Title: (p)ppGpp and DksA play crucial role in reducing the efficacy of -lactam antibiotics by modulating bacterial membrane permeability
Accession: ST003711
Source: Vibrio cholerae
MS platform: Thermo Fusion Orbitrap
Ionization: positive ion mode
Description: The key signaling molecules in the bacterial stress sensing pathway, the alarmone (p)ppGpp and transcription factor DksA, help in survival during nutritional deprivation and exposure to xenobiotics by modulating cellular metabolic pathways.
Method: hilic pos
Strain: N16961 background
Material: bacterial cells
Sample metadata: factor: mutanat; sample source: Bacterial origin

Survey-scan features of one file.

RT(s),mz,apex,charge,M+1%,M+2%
1043,408.6263,5.0e3,-,-,-
1045,142.0350,1.3e4,-,-,-
1045,98.9189,4.3e3,-,-,-
1046,173.1172,5.1e3,-,-,-
1046,572.6770,4.7e3,-,-,-
1048,124.0394,3.1e4,-,-,-
1048,140.1152,1.2e4,-,-,-
1050,447.1166,2.6e4,-,-,-
1050,270.8849,7.6e3,-,-,-
1050,546.6532,5.1e3,-,-,-
1050,185.0921,4.7e3,-,-,-
1050,157.0859,4.4e3,-,-,-
1052,259.2129,6.4e3,-,-,-
1053,183.1379,4.9e3,-,-,-
1053,243.2319,4.4e3,-,-,-
1055,169.1223,7.5e3,-,-,-
1055,362.7146,5.8e3,-,-,-
1055,114.0663,5.8e3,-,-,-
1057,276.2533,7.5e3,-,-,-
1057,73.0649,7.2e3,-,-,-
1057,289.1412,5.4e3,-,-,-
1057,171.1016,4.8e3,-,-,-
1057,129.0911,4.6e3,-,-,-
1057,239.2006,4.4e3,-,-,-
1059,294.9294,2.3e4,-,-,-
1059,263.2492,8.7e3,-,-,-
1059,410.7203,4.4e3,-,-,-
1059,237.1849,4.4e3,-,-,-
1060,248.7814,4.5e3,-,-,-
1060,520.6293,4.4e3,-,-,-
1062,116.0707,1.1e4,-,-,-
1062,195.1228,8.3e3,-,-,-
1062,174.1125,4.8e3,-,-,-
1064,420.3191,3.7e4,-,-,-
1064,288.2250,1.2e4,-,-,-
1064,269.2476,7.2e3,-,-,-
1064,448.1170,6.2e3,-,-,-
1064,138.0550,5.2e3,-,-,-
1064,163.0390,5.1e3,-,-,-
1068,79.0214,3.2e4,-,-,-
1068,129.1023,6.4e3,-,-,-
1068,127.0754,6.2e3,-,-,-
1069,83.0605,5.3e3,-,-,-
1071,255.2319,1.2e4,-,-,-
1073,280.9498,4.7e3,-,-,-
1073,685.2038,4.5e3,-,-,-
1075,177.0071,1.3e4,-,-,-
1075,466.1489,8.3e3,-,-,-
1075,95.0856,4.6e3,-,-,-
1076,109.0761,1.4e4,-,-,-
1076,123.0918,6.9e3,-,-,-
1076,153.0911,5.4e3,-,-,-
1078,81.0700,1.0e4,-,-,-
1078,306.2639,6.7e3,-,-,-
1078,102.0551,5.1e3,-,-,-
1078,374.6860,5.1e3,-,-,-
1080,195.1227,7.4e3,-,-,-
1080,98.0601,5.0e3,-,-,-
1080,177.0546,4.6e3,-,-,-
1082,241.2162,9.5e3,-,-,-
1082,209.1536,5.8e3,-,-,-
1082,485.0737,5.4e3,-,-,-
1082,538.1627,4.8e3,-,-,-
1082,143.0816,4.4e3,-,-,-
1084,213.1849,7.4e3,-,-,-
1085,253.2163,5.7e3,-,-,-
1085,368.8621,5.7e3,-,-,-
1085,386.6940,5.2e3,-,-,-
1085,351.3299,4.3e3,-,-,-
1087,139.0754,1.2e4,-,-,-
1087,152.1282,1.0e4,-,-,-
1087,227.2006,8.7e3,-,-,-
1087,297.2400,6.1e3,-,-,-
1087,137.0459,5.4e3,-,-,-
1087,558.5856,4.5e3,-,-,-
1089,170.0965,9.6e3,-,-,-
1089,75.0554,6.9e3,-,-,-
1091,137.1326,2.9e4,-,-,-
1092,111.0805,6.3e3,-,-,-
1092,467.1409,5.3e3,-,-,-
1092,123.0846,4.4e3,-,-,-
1094,263.2493,8.5e3,-,-,-
1094,83.0857,6.8e3,-,-,-
1094,115.0885,5.5e3,-,-,-
1094,137.1074,5.1e3,-,-,-
1096,199.1693,5.8e4,-,-,-
1096,153.1274,1.8e4,-,-,-
1096,234.2428,1.2e4,-,-,-
1096,429.0889,8.4e3,-,-,-
1098,141.0911,6.6e3,-,-,-
1099,466.1397,2.2e4,-,-,-
1099,133.0860,9.5e3,-,-,-
1099,202.0560,5.2e3,-,-,-
1099,331.2844,4.6e3,-,-,-
1099,570.6797,4.3e3,-,-,-
1101,610.6332,4.9e3,-,-,-
1103,107.0704,2.0e4,-,-,-
1103,371.1013,1.3e4,-,-,-
1103,256.1908,5.2e3,-,-,-
1103,484.6528,4.8e3,-,-,-
1105,115.0754,1.0e4,-,-,-
1105,151.1118,5.8e3,-,-,-
1105,364.7331,4.8e3,-,-,-
1107,283.2632,6.6e3,-,-,-
1107,270.8105,5.4e3,-,-,-
1107,70.0653,4.6e3,-,-,-
1107,129.0911,4.3e3,-,-,-
1108,195.1228,9.4e3,-,-,-
1108,185.1536,8.1e3,-,-,-
1108,466.1486,6.8e3,-,-,-
1108,163.0390,4.7e3,-,-,-
1110,280.2758,4.8e3,-,-,-
1112,236.1129,4.8e3,-,-,-
1112,170.1288,4.6e3,-,-,-
1112,190.1074,4.3e3,-,-,-
1114,124.0394,3.2e4,-,-,-
1114,128.0707,5.5e3,-,-,-
1114,138.1359,5.3e3,-,-,-
1114,326.8514,5.2e3,-,-,-
1114,176.0919,4.5e3,-,-,-
1114,223.1693,4.3e3,-,-,-
1115,217.1071,1.5e4,-,-,-
1115,218.0336,1.2e4,-,-,-
1115,143.1067,1.1e4,-,-,-
1115,318.8427,6.9e3,-,-,-
1115,252.9189,4.6e3,-,-,-
1115,460.6266,4.3e3,-,-,-
1117,111.1169,1.8e4,-,-,-
1117,171.1380,1.4e4,-,-,-
1117,87.0442,5.1e3,-,-,-
1117,124.0244,4.7e3,-,-,-
1119,219.1744,6.7e3,-,-,-
1119,97.1013,4.4e3,-,-,-
1121,167.1067,5.9e3,-,-,-
1121,153.0910,5.0e3,-,-,-
1121,366.7308,4.4e3,-,-,-
1122,195.1228,8.7e3,-,-,-
1122,118.0686,6.5e3,-,-,-
1122,282.8397,4.5e3,-,-,-
1124,123.0554,3.9e4,-,-,-
1124,483.0760,1.6e4,-,-,-
1124,125.0962,7.1e3,-,-,-
1124,392.2878,6.2e3,-,-,-
1124,406.7437,4.7e3,-,-,-
1126,221.1536,8.1e3,-,-,-
1126,113.0598,5.6e3,-,-,-
1128,277.2653,1.9e4,-,-,-
1128,263.2493,9.3e3,-,-,-
1128,155.1067,6.5e3,-,-,-
1128,276.2533,6.2e3,-,-,-
1128,298.2208,4.5e3,-,-,-
1132,269.2112,8.0e3,-,-,-
1132,183.1016,6.9e3,-,-,-
1132,138.9195,6.4e3,-,-,-
1132,294.2914,5.8e3,-,-,-
1132,186.0431,4.6e3,-,-,-
1133,446.1195,3.3e4,-,-,-
1133,86.0602,6.4e3,-,-,-
1133,116.9860,5.9e3,-,-,-
1133,231.2180,4.4e3,-,-,-
1133,402.6681,4.4e3,-,-,-
1135,484.0762,5.9e3,-,-,-
1135,360.7172,4.5e3,-,-,-
1137,239.1490,5.1e3,-,-,-
1137,144.0656,4.9e3,-,-,-
1137,141.0659,4.5e3,-,-,-
1137,104.0788,4.3e3,-,-,-
1140,126.0550,5.3e3,-,-,-
1142,195.1229,1.1e4,-,-,-
1142,372.8300,4.5e3,-,-,-
1144,584.6093,4.5e3,-,-,-
1146,109.1013,5.7e3,-,-,-
1147,234.1337,8.0e3,-,-,-
1147,155.1431,6.8e3,-,-,-
1147,538.1624,5.4e3,-,-,-
1147,450.7205,5.1e3,-,-,-
1149,290.2772,7.1e3,-,-,-
1149,84.0445,4.8e3,-,-,-
1149,274.2459,4.8e3,-,-,-
1149,170.1176,4.6e3,-,-,-
1149,544.6560,4.5e3,-,-,-
1149,239.2007,4.3e3,-,-,-
1151,270.8288,7.1e3,-,-,-
1151,98.9190,4.7e3,-,-,-
1153,297.2173,2.2e4,-,-,-
1153,263.2494,8.9e3,-,-,-
1153,137.0459,4.6e3,-,-,-
1153,266.8392,4.5e3,-,-,-
1155,302.8687,4.6e3,-,-,-
1156,180.1594,1.0e4,-,-,-
1156,408.7230,6.1e3,-,-,-
1156,188.1281,4.8e3,-,-,-
1156,241.1798,4.3e3,-,-,-
1158,131.0816,1.4e4,-,-,-
1158,272.2221,1.1e4,-,-,-
1158,164.1363,8.8e3,-,-,-
1158,169.0374,5.4e3,-,-,-
1160,194.1176,3.5e4,-,-,-
1160,271.2268,1.2e4,-,-,-
1160,159.1128,8.2e3,-,-,-
